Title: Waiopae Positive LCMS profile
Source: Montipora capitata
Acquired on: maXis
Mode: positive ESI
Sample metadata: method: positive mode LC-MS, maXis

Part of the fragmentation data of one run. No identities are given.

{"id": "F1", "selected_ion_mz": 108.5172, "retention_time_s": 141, "peaks": [[78.4834,20],[82.8531,31],[86.5014,50],[87.0024,48],[90.9456,69],[95.3787,5],[97.5156,63],[98.5111,100],[98.6019,25],[99.5102,48],[106.5039,47],[106.5183,46],[106.8140,5]]}

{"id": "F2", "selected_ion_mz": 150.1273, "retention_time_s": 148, "peaks": [[76.0904,1],[78.9880,1],[80.0494,13],[97.1050,9],[100.9595,8],[104.0078,12],[126.9620,11],[131.9754,11],[132.0018,22],[136.9276,4],[141.1737,1],[146.0320,14],[150.1264,100]]}

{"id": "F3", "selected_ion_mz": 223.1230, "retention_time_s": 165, "peaks": [[76.0384,29],[116.0068,23],[141.9601,27],[142.9583,27],[144.0812,100],[148.9831,33],[176.9737,24],[182.9807,25],[183.1287,22],[193.9807,23],[200.9751,25],[201.0419,24],[201.1434,22],[223.1231,53]]}

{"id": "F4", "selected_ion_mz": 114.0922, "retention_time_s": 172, "peaks": [[90.9495,10],[104.0274,9],[114.0916,100]]}

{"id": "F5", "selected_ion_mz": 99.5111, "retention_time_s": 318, "peaks": [[82.0120,100],[87.0016,100]]}

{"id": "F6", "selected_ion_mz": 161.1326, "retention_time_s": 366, "peaks": [[91.0534,10],[93.0799,8],[105.0719,13],[107.0875,10],[110.0210,3],[115.0493,8],[119.0854,23],[120.0864,9],[128.9797,8],[133.1048,23],[144.0898,7],[159.1149,5],[161.1332,100]]}

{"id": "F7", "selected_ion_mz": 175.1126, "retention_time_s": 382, "peaks": [[93.0686,31],[95.0568,27],[105.0664,23],[107.0486,31],[110.9721,19],[117.9403,18],[129.0770,27],[133.0641,23],[135.9732,35],[147.1131,24],[156.0028,23],[157.0990,54],[160.0848,19],[175.1112,100]]}

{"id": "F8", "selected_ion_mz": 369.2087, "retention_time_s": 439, "peaks": [[117.1017,17],[152.0421,15],[165.0587,10],[187.1355,11],[206.1459,25],[289.0547,11],[307.2178,11],[310.8495,12],[329.1298,16],[329.1911,13],[357.2061,22],[367.1351,12],[367.2954,16],[369.2084,100]]}

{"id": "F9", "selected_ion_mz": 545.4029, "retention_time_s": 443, "peaks": [[168.0833,15],[207.1094,17],[220.0890,19],[262.2536,13],[277.2185,12],[294.1993,21],[299.2134,13],[300.8425,17],[311.1725,13],[319.1748,15],[425.3048,14],[542.4083,14],[543.3698,13],[545.4037,100]]}

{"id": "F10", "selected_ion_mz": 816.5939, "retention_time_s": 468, "peaks": [[204.0407,100],[282.1368,15],[304.0206,14],[331.1320,13],[492.2928,13],[538.3898,14],[566.3564,14],[636.5260,14],[658.4329,13],[690.4303,13],[759.5251,16],[781.3995,14],[813.5951,13],[816.5905,23]]}

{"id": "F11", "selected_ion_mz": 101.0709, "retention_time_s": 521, "peaks": [[84.8195,2],[87.5366,2],[101.0710,100]]}

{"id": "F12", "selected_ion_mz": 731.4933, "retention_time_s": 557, "peaks": [[133.0835,6],[181.1004,5],[289.1767,5],[439.2242,6],[607.3790,6],[664.4595,7],[685.4153,6],[686.4449,51],[687.4407,100],[688.4439,22],[688.5186,7],[689.4523,9],[692.4208,7],[705.4343,7]]}

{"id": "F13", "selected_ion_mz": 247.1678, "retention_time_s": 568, "peaks": [[124.0875,100],[125.0887,17],[125.9047,5],[131.0795,10],[148.0864,11],[152.9951,3],[160.0722,4],[165.1125,8],[190.1041,8],[190.1260,11],[206.1443,15],[230.0938,12],[247.1684,12]]}
